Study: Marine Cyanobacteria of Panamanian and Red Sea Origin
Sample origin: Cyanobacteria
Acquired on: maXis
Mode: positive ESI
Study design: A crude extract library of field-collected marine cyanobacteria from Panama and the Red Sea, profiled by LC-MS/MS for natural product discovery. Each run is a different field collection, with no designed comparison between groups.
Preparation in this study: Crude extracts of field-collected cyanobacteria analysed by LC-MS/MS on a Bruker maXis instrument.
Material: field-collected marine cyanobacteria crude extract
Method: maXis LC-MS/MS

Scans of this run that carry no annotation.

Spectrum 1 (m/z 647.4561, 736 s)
very strong [> 50 %]: [647.4507]
medium [5–20 %]: [146.1155	423.1965	535.3208	536.3334	645.5028]
weak [≤ 5 %]: [109.1005	644.4587	645.4534	645.5551]

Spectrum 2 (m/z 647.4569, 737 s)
very strong [> 50 %]: [647.4498]
strong [20–50 %]: [535.3233]
medium [5–20 %]: [423.1983	517.3079	536.3270	644.4479	644.5217	645.5031	645.5874]
weak [≤ 5 %]: [645.4264]

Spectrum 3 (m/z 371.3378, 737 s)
very strong [> 50 %]: [371.3351]
medium [5–20 %]: [368.4177	369.3182]
weak [≤ 5 %]: [268.2679	289.3017	369.3947]

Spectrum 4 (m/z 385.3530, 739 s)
very strong [> 50 %]: [383.3338	385.3484]
medium [5–20 %]: [95.0854	109.0999	137.1354	190.9360	290.7884	319.9377	383.2797]
weak [≤ 5 %]: [329.2879]

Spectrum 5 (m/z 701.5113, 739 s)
very strong [> 50 %]: [701.5055]
medium [5–20 %]: [146.1159	256.1380	320.1523	376.1739	459.3185	488.3011	589.3787	699.4625	699.5145]

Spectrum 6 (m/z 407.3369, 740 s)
very strong [> 50 %]: [405.3164	407.3334]
medium [5–20 %]: [95.0858	109.0997	121.1019	163.0561	189.1648	203.1786	269.1981	357.3504]

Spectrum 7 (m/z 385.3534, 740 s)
very strong [> 50 %]: [383.3335	385.3476]
medium [5–20 %]: [95.0893	109.1023	111.1147	183.1196	215.0208	293.0485	382.3185	383.2762]

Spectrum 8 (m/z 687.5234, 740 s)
very strong [> 50 %]: [363.2516	687.5157]
medium [5–20 %]: [364.2546	365.2585	684.4343	685.3672	685.4489	685.4883	685.5160	685.5620]

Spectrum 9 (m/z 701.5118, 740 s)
very strong [> 50 %]: [701.5042]
strong [20–50 %]: [320.1486]
medium [5–20 %]: [146.1160	302.1449	459.3197	473.3578	487.3192	488.2953	590.3975	699.5207]

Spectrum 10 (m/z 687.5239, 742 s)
very strong [> 50 %]: [363.2523	687.5186]
strong [20–50 %]: [364.2550	685.4891]
medium [5–20 %]: [315.2247	684.4155	684.4944	684.6411	685.3870	685.4354]

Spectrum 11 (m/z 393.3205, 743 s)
very strong [> 50 %]: [393.3167]
strong [20–50 %]: [134.0949]
medium [5–20 %]: [135.1159	147.1171	149.0238	323.2600	339.2787	391.1545	391.1820	391.3722]

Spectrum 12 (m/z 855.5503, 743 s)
very strong [> 50 %]: [567.2971	855.5429]
strong [20–50 %]: [566.2862	568.2960	581.3135	837.5317]
medium [5–20 %]: [565.2846	580.3074	838.5417	852.5752]

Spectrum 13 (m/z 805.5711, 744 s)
very strong [> 50 %]: [805.5621]
weak [≤ 5 %]: [311.1132	567.2923	745.4862	761.5356	762.5287	777.5674	801.5593	802.5591	803.5594]

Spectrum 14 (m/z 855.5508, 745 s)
very strong [> 50 %]: [567.2933	855.5388]
strong [20–50 %]: [469.3280	566.2914	568.2950	837.5326	838.5353]
medium [5–20 %]: [580.3071	581.3103	582.3114]

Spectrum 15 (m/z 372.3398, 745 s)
very strong [> 50 %]: [372.3377]
medium [5–20 %]: [370.2464	370.3238]

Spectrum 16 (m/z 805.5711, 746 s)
very strong [> 50 %]: [805.5620]
weak [≤ 5 %]: [293.1028	311.1138	567.2929	568.2969	747.4962	761.5397	777.5628	778.5697	803.5681]

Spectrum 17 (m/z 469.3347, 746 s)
very strong [> 50 %]: [469.3297]
strong [20–50 %]: [429.3165	467.4274]
medium [5–20 %]: [100.0769	177.1645	371.3335	423.3709	431.3338	467.2761	467.3325]

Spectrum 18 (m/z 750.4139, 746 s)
very strong [> 50 %]: [709.3812	711.3790]
strong [20–50 %]: [710.3840	712.3824]
medium [5–20 %]: [409.3474	411.3579	695.3720	747.5190	748.5255	750.4099]

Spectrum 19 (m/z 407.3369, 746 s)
very strong [> 50 %]: [407.3331]
strong [20–50 %]: [405.3154]
medium [5–20 %]: [97.1013	109.0996	109.1180	122.1015	177.1671	276.2956	405.1690]

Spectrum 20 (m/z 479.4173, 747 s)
very strong [> 50 %]: [476.4023	477.4078]
strong [20–50 %]: [123.1191	124.1166	175.1510	383.3378	433.3286	437.3714	443.3247	476.3503]

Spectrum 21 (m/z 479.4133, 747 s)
very strong [> 50 %]: [479.4079]
strong [20–50 %]: [477.4117]
medium [5–20 %]: [317.3220	383.3356	441.3177	476.4054	477.4841]
weak [≤ 5 %]: [123.1133	161.0417	375.7964]

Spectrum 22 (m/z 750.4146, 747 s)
very strong [> 50 %]: [709.3790]
strong [20–50 %]: [710.3835	711.3817]
medium [5–20 %]: [712.3854]
weak [≤ 5 %]: [693.3463	713.3899]

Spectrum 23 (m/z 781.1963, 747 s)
very strong [> 50 %]: [781.1874]
medium [5–20 %]: [149.0458	285.0051	299.0622	357.0686	359.0349	371.0998	373.0997	447.1163	779.5972]

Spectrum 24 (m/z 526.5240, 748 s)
very strong [> 50 %]: [284.2595]
strong [20–50 %]: [285.2615	312.2888	526.5175]
medium [5–20 %]: [313.2917	316.3216	485.3716	508.5046	509.5147	523.3786]

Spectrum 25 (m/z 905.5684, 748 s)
very strong [> 50 %]: [902.5933	903.5836	905.5601]
strong [20–50 %]: [349.1298	519.2433	901.5575]
medium [5–20 %]: [331.1188	591.2614	607.2517	845.5380]

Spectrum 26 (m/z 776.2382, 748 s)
very strong [> 50 %]: [299.0624	371.1011]
strong [20–50 %]: [149.0434	281.0468	355.0685	776.2292]
medium [5–20 %]: [225.0445	357.0626	372.0981	519.1381]

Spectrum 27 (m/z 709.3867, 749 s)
very strong [> 50 %]: [195.1080	227.2000	482.4495	706.5244	707.5155	709.3928]
strong [20–50 %]: [311.1976	373.3325	690.5450	705.5317]

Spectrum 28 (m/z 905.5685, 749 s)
very strong [> 50 %]: [902.5919	905.5568]
strong [20–50 %]: [349.1275	903.5921]
medium [5–20 %]: [331.1212	535.2346	537.2449	623.2489	625.2573	901.5529]

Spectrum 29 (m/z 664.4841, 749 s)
very strong [> 50 %]: [662.4908	664.4778]
strong [20–50 %]: [234.1466	278.1352	396.2388	552.3575	661.5298]
medium [5–20 %]: [440.2245	446.3168	661.4631]

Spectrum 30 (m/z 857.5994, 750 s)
very strong [> 50 %]: [581.3093	855.5431	857.5923]
strong [20–50 %]: [567.2961	580.3026	582.3157]
medium [5–20 %]: [566.2891	568.3011	837.5240	844.5156]

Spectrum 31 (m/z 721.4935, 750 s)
very strong [> 50 %]: [719.4686]
strong [20–50 %]: [146.1154	267.0787	718.6423]
medium [5–20 %]: [221.0823	341.1558	437.2162	609.3428	718.5421	719.5369]

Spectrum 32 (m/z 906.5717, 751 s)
very strong [> 50 %]: [349.1281	902.5926	903.5920	904.5975	906.5627]
strong [20–50 %]: [285.1122	331.1173	367.1396	607.2491	843.5864]

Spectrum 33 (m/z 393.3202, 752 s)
very strong [> 50 %]: [393.3161]
medium [5–20 %]: [123.1189	135.1172	141.1628	149.0245	390.3648	391.3805]
weak [≤ 5 %]: [150.0359	185.1313	378.3770]

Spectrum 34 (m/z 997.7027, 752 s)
very strong [> 50 %]: [997.6921]
strong [20–50 %]: [995.6146]
medium [5–20 %]: [426.1924	685.2809	685.4659	686.4626	687.4684	941.6447	993.5842	995.7668]

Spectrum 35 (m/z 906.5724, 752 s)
very strong [> 50 %]: [902.5883	903.5964	904.5961	906.5679]
strong [20–50 %]: [349.1269	537.2451	565.2487	623.2453	624.2546	843.5825]

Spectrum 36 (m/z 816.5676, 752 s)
very strong [> 50 %]: [305.0999	323.1099	759.4986	813.5568	814.5557]
strong [20–50 %]: [259.0960	283.1163	371.3354	647.3640	760.5187]

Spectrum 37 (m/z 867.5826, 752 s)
very strong [> 50 %]: [595.3270	867.5724]
strong [20–50 %]: [594.3175	596.3285	865.5997]
medium [5–20 %]: [551.2927	552.2916	577.3137	578.3072	865.5638]

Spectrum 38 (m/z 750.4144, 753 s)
very strong [> 50 %]: [709.3812]
strong [20–50 %]: [710.3845	711.3801	712.3835]

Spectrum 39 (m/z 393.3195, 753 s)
very strong [> 50 %]: [393.3146]
strong [20–50 %]: [149.0214]
medium [5–20 %]: [377.1776	390.3590	391.1644]

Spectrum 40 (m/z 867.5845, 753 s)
very strong [> 50 %]: [867.5761]
strong [20–50 %]: [594.3150	595.3259]
medium [5–20 %]: [146.1162	304.1201	593.3057	596.3309	597.3300	865.5764	865.6384]

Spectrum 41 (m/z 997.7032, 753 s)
very strong [> 50 %]: [997.6951]
medium [5–20 %]: [335.2176	462.1661	477.3253	655.2403	656.2427	670.2570	739.4540	940.5924	995.6113]

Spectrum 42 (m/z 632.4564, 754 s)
very strong [> 50 %]: [632.4477]
medium [5–20 %]: [122.0940	146.1175	171.1261	209.1304	409.1834	521.3076	523.3207	629.4958	630.5189]

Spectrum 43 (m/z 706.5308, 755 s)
very strong [> 50 %]: [706.5269]
strong [20–50 %]: [146.1186	482.2727	703.5007]
medium [5–20 %]: [306.1320	325.1418	352.1373	704.5137	704.5869	704.6818]

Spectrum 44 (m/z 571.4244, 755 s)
very strong [> 50 %]: [571.4225]
strong [20–50 %]: [569.4714]
medium [5–20 %]: [122.0919	146.1121	183.1118	450.3982	529.4255	531.4378	568.2281	568.4818]

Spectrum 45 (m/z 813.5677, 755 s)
very strong [> 50 %]: [323.1130	813.5594]
strong [20–50 %]: [293.1719	305.1038	316.1543	362.1581	611.3248	753.5347	757.5387	759.5063]

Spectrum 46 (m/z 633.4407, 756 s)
very strong [> 50 %]: [146.1178	633.4332]
strong [20–50 %]: [409.1852	521.3100	522.3189	630.4681	630.5099	631.4522	631.5214	631.5657]

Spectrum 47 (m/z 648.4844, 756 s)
very strong [> 50 %]: [648.4755]
strong [20–50 %]: [286.1476	441.2916	645.4827	645.5565	646.6227]
medium [5–20 %]: [146.1173	378.2306	645.4453	646.5879]

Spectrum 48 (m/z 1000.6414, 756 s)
very strong [> 50 %]: [997.6904	1000.6351]
strong [20–50 %]: [444.2006	998.7064]
medium [5–20 %]: [335.2215	358.2124	370.1983	572.3801	940.6040	942.6434]

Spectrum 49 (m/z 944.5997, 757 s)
very strong [> 50 %]: [607.2540	944.5878]
strong [20–50 %]: [503.2374	606.2476	608.2579	885.5480	886.5563]
medium [5–20 %]: [564.2607	648.2186	669.2925]

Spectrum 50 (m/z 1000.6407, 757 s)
very strong [> 50 %]: [1000.6327]
strong [20–50 %]: [997.6841	998.6964]
medium [5–20 %]: [426.1885	444.1931	563.3546	685.4623	686.4538	940.6093	942.6214]

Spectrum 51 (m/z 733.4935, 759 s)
very strong [> 50 %]: [733.4867]
medium [5–20 %]: [207.1001	235.0971	279.0857	297.0949	561.3380	621.3591	673.4651	730.5229	731.5220]

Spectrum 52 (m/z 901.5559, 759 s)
very strong [> 50 %]: [901.5449]
strong [20–50 %]: [536.2401	607.2546	608.2601	623.2491	624.2528	625.2647]
medium [5–20 %]: [535.2296	537.2449	563.2260]

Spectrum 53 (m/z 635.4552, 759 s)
very strong [> 50 %]: [633.4419	635.4493]
medium [5–20 %]: [108.0776	409.1837	521.3082	523.3261	632.4347	632.6100	633.5604	633.6154]

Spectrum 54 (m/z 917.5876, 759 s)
very strong [> 50 %]: [914.5957	915.5949	917.5864]
strong [20–50 %]: [418.1852	565.2433	579.2562	580.2609	607.2512	639.2767	640.2835]

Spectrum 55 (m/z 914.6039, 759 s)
very strong [> 50 %]: [914.5944]
strong [20–50 %]: [639.2753]
medium [5–20 %]: [372.1834	547.2350	565.2454	579.2586	580.2617	591.2590	607.2552	854.5770]

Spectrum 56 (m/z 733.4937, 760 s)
very strong [> 50 %]: [733.4846]
strong [20–50 %]: [279.0872	673.4666]
medium [5–20 %]: [207.0994	297.0990	561.3405	562.3423	621.3617	730.5221]
weak [≤ 5 %]: [261.0772]

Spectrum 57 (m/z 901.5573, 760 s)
very strong [> 50 %]: [625.2642	901.5497]
strong [20–50 %]: [519.2363	535.2349	536.2390	607.2562	623.2503	624.2544]
medium [5–20 %]: [475.2558	898.6227]

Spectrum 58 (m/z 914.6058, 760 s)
very strong [> 50 %]: [914.5975]
medium [5–20 %]: [400.1807	579.2591	591.2610	607.2544	621.2679	639.2820	640.2810	854.5873	912.6264]

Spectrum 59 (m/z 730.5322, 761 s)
very strong [> 50 %]: [279.0867]
strong [20–50 %]: [297.0966	561.3413	673.4594]
medium [5–20 %]: [233.0790	235.0960	251.0945	353.1582	562.3365	618.4060]

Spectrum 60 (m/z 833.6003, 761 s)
very strong [> 50 %]: [833.5904]
strong [20–50 %]: [831.5789]
medium [5–20 %]: [124.0849	813.5407	814.5367	830.5848]
weak [≤ 5 %]: [551.2627	553.2802	557.2338	829.5330]

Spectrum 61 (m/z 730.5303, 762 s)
very strong [> 50 %]: [279.0857]
strong [20–50 %]: [207.1023	233.0797	235.0923	261.0756	297.0959	353.1617	561.3382	618.3959	673.4628]

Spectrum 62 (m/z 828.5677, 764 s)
very strong [> 50 %]: [828.5590]
strong [20–50 %]: [334.1651	374.1604	768.5375]
medium [5–20 %]: [118.1217	249.1075	288.1623	658.4283	718.4531	770.5551]

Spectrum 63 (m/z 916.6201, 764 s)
very strong [> 50 %]: [916.6141]
strong [20–50 %]: [639.2856	914.5950]
medium [5–20 %]: [579.2599	580.2643	591.2546	607.2551	621.2734	640.2802	913.6120]

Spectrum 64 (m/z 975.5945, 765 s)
very strong [> 50 %]: [697.2874	975.5881]
strong [20–50 %]: [637.2655	698.2815]
medium [5–20 %]: [562.2578	624.2582	639.2612	655.2719	665.2642	902.5672]

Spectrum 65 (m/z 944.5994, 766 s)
very strong [> 50 %]: [607.2550	944.5880]
strong [20–50 %]: [606.2491	608.2584	885.5515	886.5556]
medium [5–20 %]: [503.2425	520.2477	609.2602	887.5552]

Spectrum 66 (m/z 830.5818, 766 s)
very strong [> 50 %]: [828.5576	830.5745]
strong [20–50 %]: [334.1648]
medium [5–20 %]: [277.1085	295.1200	374.1602	656.4095	658.4317	768.5405	770.5499]

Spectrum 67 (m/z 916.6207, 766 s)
very strong [> 50 %]: [916.6095]
strong [20–50 %]: [579.2609	639.2792	914.6013]
medium [5–20 %]: [321.1333	378.1907	591.2596	607.2562	640.2833	856.5820]

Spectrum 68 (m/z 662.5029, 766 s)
very strong [> 50 %]: [662.4946]
strong [20–50 %]: [550.3709	659.4724	660.4730]
medium [5–20 %]: [146.1169	420.3132	438.2474	659.5923	660.5337	660.6328]

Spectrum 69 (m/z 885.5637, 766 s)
very strong [> 50 %]: [595.3234	883.5703	885.5609]
strong [20–50 %]: [596.3293	607.2586	865.5606]
medium [5–20 %]: [547.2244	594.3190	606.2422	866.5651]

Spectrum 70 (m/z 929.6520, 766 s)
very strong [> 50 %]: [595.2531	655.2747	929.6391]
strong [20–50 %]: [568.2717	596.2559	607.2598	637.2687	638.2737	656.2736	869.6152]

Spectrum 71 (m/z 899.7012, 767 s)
very strong [> 50 %]: [625.2657	899.6945]
strong [20–50 %]: [363.2518	537.2510	591.2575	605.2335	885.5477	886.5527	897.6188]
medium [5–20 %]: [565.2349]

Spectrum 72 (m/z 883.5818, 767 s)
very strong [> 50 %]: [595.3268	883.5708]
strong [20–50 %]: [596.3273	865.5614]
medium [5–20 %]: [547.2407	594.3195	607.2521	608.2519	866.5590	867.5687]

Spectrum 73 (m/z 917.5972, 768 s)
very strong [> 50 %]: [917.5936]
strong [20–50 %]: [321.1313	579.2527	639.2795	640.2810	914.5965	915.6075]
medium [5–20 %]: [607.2552	621.2717	856.5881]

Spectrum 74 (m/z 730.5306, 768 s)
very strong [> 50 %]: [279.0855	730.5246]
strong [20–50 %]: [146.1161	233.0824	239.0912	391.2797	561.3461	727.5082	728.0118	728.5189]

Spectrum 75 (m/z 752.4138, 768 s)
very strong [> 50 %]: [709.3771	710.3838	711.3797]
medium [5–20 %]: [146.1138	495.2898	712.3793	713.3856	748.5081	749.5161	750.5205]

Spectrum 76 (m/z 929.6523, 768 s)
very strong [> 50 %]: [595.2554	655.2770]
strong [20–50 %]: [568.2623	581.2399	596.2620	607.2595	623.2506	637.2640	656.2753	929.6401]

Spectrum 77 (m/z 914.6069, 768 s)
very strong [> 50 %]: [360.1792	639.2783	911.6100	914.5939]
strong [20–50 %]: [378.1912	579.2530	591.2496	640.2847	856.5988	912.6275]

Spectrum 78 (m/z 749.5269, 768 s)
very strong [> 50 %]: [709.3792	710.3784]
strong [20–50 %]: [711.3851]
medium [5–20 %]: [496.2834	653.3193	693.3438	712.3766	745.5385	746.5560	747.5105]

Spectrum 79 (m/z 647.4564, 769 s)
very strong [> 50 %]: [647.4522]
strong [20–50 %]: [535.3262]
medium [5–20 %]: [423.2000	536.3282]
weak [≤ 5 %]: [213.0747	405.1906	461.2522	479.2638	537.3359	591.3865]

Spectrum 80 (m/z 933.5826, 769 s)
very strong [> 50 %]: [655.2787	933.5764]
strong [20–50 %]: [595.2549	596.2601	637.2684	656.2796]
medium [5–20 %]: [568.2686	581.2423	623.2497	931.5558]

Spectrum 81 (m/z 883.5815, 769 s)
very strong [> 50 %]: [595.3289	865.5636	883.5753]
strong [20–50 %]: [594.3181	596.3336	608.2698]
medium [5–20 %]: [577.3150	607.2540	879.5943	881.5993]

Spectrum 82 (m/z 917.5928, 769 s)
very strong [> 50 %]: [917.5915]
strong [20–50 %]: [579.2639	607.2578	609.2682	621.2778	638.2745	639.2807	915.5994]
medium [5–20 %]: [640.2862	914.5976]

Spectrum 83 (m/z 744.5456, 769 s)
very strong [> 50 %]: [744.5367]
strong [20–50 %]: [251.0925	630.3959	742.5217]
medium [5–20 %]: [205.0862	233.0825	269.1004	632.4164	687.4792	709.3853]

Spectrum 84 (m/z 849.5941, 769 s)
very strong [> 50 %]: [432.2282	847.5413]
strong [20–50 %]: [849.5878]
medium [5–20 %]: [433.2303	787.5285	805.5264	829.5129	830.5249	845.5487	846.5496]

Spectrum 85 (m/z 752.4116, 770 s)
very strong [> 50 %]: [709.3821	710.3843	711.3782	749.5200]
strong [20–50 %]: [748.5048	750.5218]
medium [5–20 %]: [251.0923	252.0943	495.2960	712.3871]

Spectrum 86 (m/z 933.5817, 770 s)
very strong [> 50 %]: [933.5719]
strong [20–50 %]: [595.2533	637.2660	655.2746	656.2778]
medium [5–20 %]: [503.2463	581.2401	596.2610	638.2684	931.5573]

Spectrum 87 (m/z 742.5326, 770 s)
very strong [> 50 %]: [251.0908]
strong [20–50 %]: [205.0853	269.1039	630.3949	687.4785]
medium [5–20 %]: [233.0792	520.2877	575.3574	633.4027	635.3765]

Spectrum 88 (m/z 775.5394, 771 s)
very strong [> 50 %]: [775.5280]
strong [20–50 %]: [663.4002	773.5957]
medium [5–20 %]: [146.1180	163.1024	279.1721	287.2381	645.4021	664.4037	772.5692]

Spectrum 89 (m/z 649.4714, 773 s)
very strong [> 50 %]: [647.4464	649.4628]
strong [20–50 %]: [213.0754	477.3155	589.4438]
medium [5–20 %]: [146.1171	195.0652	535.3218	536.3245	537.3364]

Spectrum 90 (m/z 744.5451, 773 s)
very strong [> 50 %]: [251.0916	269.1021	744.5370]
strong [20–50 %]: [205.0850	233.0807	575.3552	687.4781	742.5204]
medium [5–20 %]: [635.3747	684.5156]

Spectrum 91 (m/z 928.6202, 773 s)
very strong [> 50 %]: [928.6092]
strong [20–50 %]: [595.2560	637.2648	655.2752]
medium [5–20 %]: [344.1846	372.1799	390.1904	568.2681	581.2391	638.2687]

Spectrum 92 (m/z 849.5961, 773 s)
very strong [> 50 %]: [849.5904]
strong [20–50 %]: [847.5909]
medium [5–20 %]: [122.0964	146.1169	566.2498	595.3324	845.5588	845.6674	846.5568	846.5989]

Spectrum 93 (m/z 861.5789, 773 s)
very strong [> 50 %]: [861.5734]
strong [20–50 %]: [858.5951	859.5591]
medium [5–20 %]: [307.1191	475.4183	503.2434	582.2774	595.3239	804.5713	857.5933]

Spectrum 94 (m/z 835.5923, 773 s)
very strong [> 50 %]: [833.5884]
strong [20–50 %]: [831.5748	835.5926]
medium [5–20 %]: [231.1021	260.0963	277.1046	295.1171	435.3638	661.3743	832.5780]

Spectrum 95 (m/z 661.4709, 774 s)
very strong [> 50 %]: [661.4616]
strong [20–50 %]: [146.1164	658.5088	659.4936]
medium [5–20 %]: [122.0964	128.1055	507.3239	623.5139	658.6304	659.6334]

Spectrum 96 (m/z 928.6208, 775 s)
very strong [> 50 %]: [637.2664	655.2780	928.6133]
strong [20–50 %]: [344.1858	372.1814	390.1910	503.2449	581.2386	595.2554	868.5895]

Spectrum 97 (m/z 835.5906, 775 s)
very strong [> 50 %]: [833.5900]
strong [20–50 %]: [835.5921]
medium [5–20 %]: [277.1058	295.1183	553.2773	719.4510	831.5817	832.5911]
weak [≤ 5 %]: [296.1222	426.2483]

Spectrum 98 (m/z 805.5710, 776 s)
very strong [> 50 %]: [805.5646]
weak [≤ 5 %]: [146.1170	493.2592	494.2641	567.2973	568.2969	761.5352	777.5659	802.6103	803.5532]

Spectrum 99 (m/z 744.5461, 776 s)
very strong [> 50 %]: [744.5400]
strong [20–50 %]: [251.0916	269.1017	575.3534]
medium [5–20 %]: [205.0853	233.0807	308.1505	684.5182	687.4793	742.5234]

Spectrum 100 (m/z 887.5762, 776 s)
very strong [> 50 %]: [591.2631	887.5703]
strong [20–50 %]: [592.2625	608.2647	609.2691	884.5792]
medium [5–20 %]: [549.2513	559.2344	610.2742	885.5549]

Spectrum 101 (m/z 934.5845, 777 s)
very strong [> 50 %]: [503.2443	504.2466	637.2664	655.2776	931.5585	932.5556	934.5767]
strong [20–50 %]: [595.2535	656.2811	930.6401]

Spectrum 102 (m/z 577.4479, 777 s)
very strong [> 50 %]: [577.4446]
strong [20–50 %]: [575.5090]
medium [5–20 %]: [146.1172	295.1883	296.2389	535.3931	537.4058	574.4825	574.5191	575.3789]

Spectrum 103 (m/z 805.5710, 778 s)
very strong [> 50 %]: [805.5630]
weak [≤ 5 %]: [146.1160	549.2858	567.2972	568.2957	761.5410	777.5678	803.5633	803.6149	803.6926]

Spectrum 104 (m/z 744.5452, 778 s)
very strong [> 50 %]: [744.5381]
strong [20–50 %]: [251.0919]
medium [5–20 %]: [205.0868	233.0821	269.1031	308.1499	572.3889	632.4116	684.5175	742.5186]

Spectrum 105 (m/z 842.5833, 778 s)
very strong [> 50 %]: [842.5751]
strong [20–50 %]: [346.1656]
medium [5–20 %]: [300.1597	318.1705	328.1577	503.2412	565.2466	566.2504	670.4271	782.5533]

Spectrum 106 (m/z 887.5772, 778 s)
very strong [> 50 %]: [591.2610	887.5670]
strong [20–50 %]: [592.2626	609.2686]
medium [5–20 %]: [531.2367	549.2479	559.2314	608.2602	610.2706	885.5820]

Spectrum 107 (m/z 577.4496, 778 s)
very strong [> 50 %]: [577.4428]
medium [5–20 %]: [101.0463	237.1504	295.1878	535.3903	536.3909	574.4155	574.4874	575.4208	575.5054]

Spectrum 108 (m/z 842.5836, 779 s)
very strong [> 50 %]: [842.5787]
strong [20–50 %]: [346.1670]
medium [5–20 %]: [300.1597	318.1754	347.1681	364.1769	565.2442	670.4353	782.5554	783.5680]

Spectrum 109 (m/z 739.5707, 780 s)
very strong [> 50 %]: [739.5633]
strong [20–50 %]: [146.1185	165.0902	251.0933	308.1510	572.4063	575.4277	623.5056	632.4161	684.5192]

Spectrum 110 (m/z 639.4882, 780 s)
very strong [> 50 %]: [225.0763]
strong [20–50 %]: [355.2109]
medium [5–20 %]: [146.1192	151.0771	179.0704	197.0785	207.0661	337.1996	356.2177	467.3344]

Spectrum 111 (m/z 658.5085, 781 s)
very strong [> 50 %]: [225.0770	658.5031]
strong [20–50 %]: [179.0713	207.0664	377.1967	437.2170	489.3202	549.3417	601.4470	656.4907]

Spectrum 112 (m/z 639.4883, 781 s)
very strong [> 50 %]: [225.0771]
strong [20–50 %]: [179.0699	207.0674	355.2128	467.3341	639.4857]
medium [5–20 %]: [189.0523	468.3395	636.6394	637.5348]

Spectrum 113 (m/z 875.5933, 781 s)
very strong [> 50 %]: [875.5917]
strong [20–50 %]: [555.2670]
medium [5–20 %]: [146.1187	206.8764	594.3041	598.2468	621.3694	872.6061	872.6535	873.6276]

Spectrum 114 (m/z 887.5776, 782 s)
very strong [> 50 %]: [591.2618	887.5690]
strong [20–50 %]: [531.2397	592.2646	609.2708]
medium [5–20 %]: [532.2432	549.2497	559.2343	608.2635	610.2745]

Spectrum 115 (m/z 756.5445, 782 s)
very strong [> 50 %]: [756.5393]
strong [20–50 %]: [320.1509]
medium [5–20 %]: [246.1513	274.1437	302.1373	321.1517	584.3957	644.4059	696.5174]
weak [≤ 5 %]: [472.2660]

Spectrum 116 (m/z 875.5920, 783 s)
very strong [> 50 %]: [875.5853]
strong [20–50 %]: [146.1165	555.2606]
medium [5–20 %]: [599.2486	621.3522	731.5107	834.5751	872.6134	873.6040	873.6514]

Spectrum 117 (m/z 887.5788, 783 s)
very strong [> 50 %]: [591.2640	887.5724]
strong [20–50 %]: [531.2421	592.2668	609.2740]
medium [5–20 %]: [532.2449	549.2515	559.2366	608.2656	610.2769]

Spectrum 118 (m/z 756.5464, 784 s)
very strong [> 50 %]: [756.5417]
strong [20–50 %]: [320.1501]
medium [5–20 %]: [274.1454	302.1389	321.1536	472.2682	584.3958	585.4000	644.4111	696.5173]
